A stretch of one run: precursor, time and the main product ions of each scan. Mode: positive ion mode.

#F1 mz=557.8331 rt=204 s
over 50%:
89.065, 146.099, 180.104, 232.127, 279.176, 298.169, 320.171, 333.946, 337.036, 359.165, 386.138, 397.196, 438.519, 443.759, 452.296, 554.303, 555.141, 555.939

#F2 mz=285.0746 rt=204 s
over 50%:
285.072
10 to 50%:
195.092, 241.958, 261.134, 270.050
up to 10%:
95.084, 124.112, 131.048, 135.081, 159.009, 170.994, 173.042, 187.027, 187.144, 228.063, 245.094, 262.925, 273.104

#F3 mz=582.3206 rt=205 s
over 50%:
582.322
up to 10%:
133.081, 181.089, 224.943, 251.159, 283.921, 293.154, 312.213, 326.111, 360.076, 364.414, 425.171, 428.181, 454.751, 533.094, 571.735, 579.844, 580.344

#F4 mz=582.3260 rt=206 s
over 50%:
582.322
10 to 50%:
579.321, 579.819, 580.342
up to 10%:
133.090, 206.082, 210.119, 229.152, 298.170, 303.137, 342.153, 399.069, 443.269, 459.224, 504.938, 571.817, 576.662, 579.861

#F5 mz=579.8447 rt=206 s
over 50%:
133.093, 141.070, 144.075, 188.096, 235.016, 243.061, 283.880, 301.093, 303.168, 306.155, 350.132, 407.181, 435.062, 510.586, 516.183, 524.530, 562.444, 571.839

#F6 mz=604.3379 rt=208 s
over 50%:
604.337
10 to 50%:
601.315, 601.857, 602.367
up to 10%:
89.061, 132.101, 177.109, 210.968, 255.131, 323.159, 418.976, 464.179, 479.721, 480.244, 482.112, 519.001, 584.063, 601.759

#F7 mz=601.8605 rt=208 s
over 50%:
601.861
10 to 50%:
224.091, 253.129, 254.130, 261.141, 283.951, 285.057, 298.165, 310.195, 340.045, 342.179, 349.147, 388.817, 464.186, 467.555, 539.174, 578.691, 593.345

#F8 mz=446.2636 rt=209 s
over 50%:
180.101, 221.127, 303.172, 321.179, 446.264
10 to 50%:
131.008, 163.000, 166.083, 204.102, 206.111, 222.135, 266.894, 304.146, 324.094, 329.180, 346.212, 347.213, 417.005

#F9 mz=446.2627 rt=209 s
over 50%:
221.125, 321.180
10 to 50%:
124.075, 169.088, 180.100, 203.110, 204.102, 222.122, 225.104, 239.127, 303.168, 322.182, 329.183, 346.209, 381.108, 405.040, 431.226, 446.268

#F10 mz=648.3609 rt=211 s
over 50%:
648.367
10 to 50%:
645.342, 645.892
up to 10%:
89.064, 133.086, 213.112, 223.148, 246.992, 316.844, 338.194, 344.993, 469.022, 476.207, 482.725, 495.050, 500.154, 535.248, 569.311

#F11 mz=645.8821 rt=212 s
over 50%:
644.014
10 to 50%:
86.099, 89.061, 133.089, 144.074, 165.956, 212.065, 375.061, 445.324, 509.956, 558.864, 571.822, 575.096, 581.963, 586.007, 588.988
up to 10%:
325.174, 406.180

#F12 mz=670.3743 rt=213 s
over 50%:
670.381
10 to 50%:
622.021, 668.402
up to 10%:
149.136, 234.985, 320.197, 348.085, 369.228, 410.111, 413.435, 431.968, 445.165, 460.256, 479.068, 530.666, 573.937, 667.370, 667.902

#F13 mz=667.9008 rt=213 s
over 50%:
133.085, 177.109, 188.115, 232.135, 277.088, 351.704, 622.034, 623.006, 667.895
10 to 50%:
144.074, 306.168, 345.000, 414.109, 438.019, 453.113, 481.365, 484.911, 659.908

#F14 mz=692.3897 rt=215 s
over 50%:
692.391
10 to 50%:
659.588, 689.907
up to 10%:
120.083, 257.108, 297.121, 364.038, 367.164, 403.971, 460.887, 503.134, 530.615, 573.261, 574.285, 595.820, 641.743, 659.338, 681.920

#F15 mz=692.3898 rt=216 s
over 50%:
692.393
10 to 50%:
89.060, 133.086, 144.074, 146.115, 148.063, 174.073, 242.110, 405.152, 457.111, 464.180, 511.772, 527.305, 592.013, 633.297, 659.977, 689.907, 690.399

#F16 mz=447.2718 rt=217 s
over 50%:
447.269
10 to 50%:
124.083, 181.096, 185.992, 203.143, 214.086, 323.673, 350.974, 445.302
up to 10%:
85.103, 122.164, 167.104, 185.054, 254.831, 258.173, 382.158, 385.187, 437.031

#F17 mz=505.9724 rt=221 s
over 50%:
89.062, 102.070, 133.087
10 to 50%:
124.083, 144.082, 146.092, 155.097, 166.089, 177.111, 221.140, 232.126, 265.167, 309.181, 504.344
up to 10%:
123.084, 349.150, 362.028, 469.329

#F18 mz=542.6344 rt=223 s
over 50%:
542.635
10 to 50%:
133.083, 166.090, 540.627, 540.959
up to 10%:
102.070, 144.078, 177.109, 206.772, 214.056, 225.166, 421.239, 440.075, 479.199, 491.008, 535.987, 540.270, 541.127

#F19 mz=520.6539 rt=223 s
over 50%:
89.062, 133.085, 177.109
10 to 50%:
80.058, 107.071, 124.080, 146.095, 155.095, 164.104, 168.104, 184.074, 199.125, 235.000, 243.145, 265.164, 439.035, 449.056, 518.952

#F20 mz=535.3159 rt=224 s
over 50%:
89.059, 133.085, 177.111, 188.098
10 to 50%:
80.055, 102.068, 124.079, 146.087, 155.098, 166.092, 171.115, 172.950, 199.127, 221.135, 307.214, 481.262, 514.176, 532.739

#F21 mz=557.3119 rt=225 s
over 50%:
555.644, 557.307
10 to 50%:
89.064, 133.086, 166.089, 177.048, 177.110, 235.789, 236.094, 245.199, 272.063, 276.209, 393.205, 423.079, 508.000, 537.190, 555.136, 555.307

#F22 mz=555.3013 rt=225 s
over 50%:
89.062, 133.084, 144.076, 166.089, 177.111, 221.130, 555.306
10 to 50%:
102.066, 132.034, 167.106, 188.105, 232.124, 251.073, 251.817, 315.029, 419.225, 441.280, 527.062

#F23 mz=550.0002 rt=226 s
over 50%:
89.061, 133.085, 177.115
10 to 50%:
80.055, 102.069, 124.080, 134.090, 146.000, 146.102, 155.099, 181.077, 199.123, 221.138, 243.139, 294.821, 332.168, 391.111, 483.266

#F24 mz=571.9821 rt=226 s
over 50%:
571.985
10 to 50%:
89.062, 133.080, 136.068, 155.101, 251.081, 303.128, 364.009, 442.041, 496.167, 513.374, 568.669, 569.578, 569.973, 570.306
up to 10%:
230.053, 343.181, 494.349

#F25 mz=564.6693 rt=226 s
over 50%:
133.087
10 to 50%:
89.061, 102.065, 117.091, 124.083, 146.092, 155.096, 177.109, 199.126, 221.134, 254.151, 265.157, 266.158
up to 10%:
131.071, 232.133, 235.796, 331.186, 368.845

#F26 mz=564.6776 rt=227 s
over 50%:
89.061, 133.085
10 to 50%:
80.058, 87.045, 102.069, 124.080, 131.068, 146.094, 155.098, 164.105, 175.090, 177.111, 199.125, 221.140, 265.169, 309.188, 561.339, 562.343

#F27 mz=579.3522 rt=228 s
over 50%:
89.061, 133.085, 155.098, 177.112
10 to 50%:
80.058, 87.045, 102.071, 107.071, 146.095, 164.106, 199.126, 221.136, 243.148, 256.157, 265.151, 415.254, 479.025, 577.340

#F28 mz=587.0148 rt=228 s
over 50%:
343.163
10 to 50%:
89.061, 124.079, 133.086, 146.093, 155.100, 177.112, 188.100, 189.104, 232.129, 344.131, 344.168, 463.209, 582.979, 584.662, 585.000
up to 10%:
134.092, 243.147

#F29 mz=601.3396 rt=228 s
over 50%:
601.337
10 to 50%:
133.086, 134.093, 141.107, 144.082, 177.113, 178.118, 188.098, 221.140, 232.129, 235.150, 241.138, 305.153, 309.174, 427.729, 435.468, 599.324, 599.679

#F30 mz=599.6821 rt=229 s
over 50%:
89.062, 133.086, 144.080, 177.111
10 to 50%:
86.097, 117.091, 124.081, 155.086, 175.148, 198.938, 250.228, 250.785, 298.169, 375.239, 445.022, 520.043, 541.719, 596.422

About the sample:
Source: Homo sapiens
Mass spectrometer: impact
Method: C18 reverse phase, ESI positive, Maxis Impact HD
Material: feces
Clinical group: healthy
Time: day 18
Extract: ethanol-water (9:1)
Dataset: Malawi Legume Study
MassIVE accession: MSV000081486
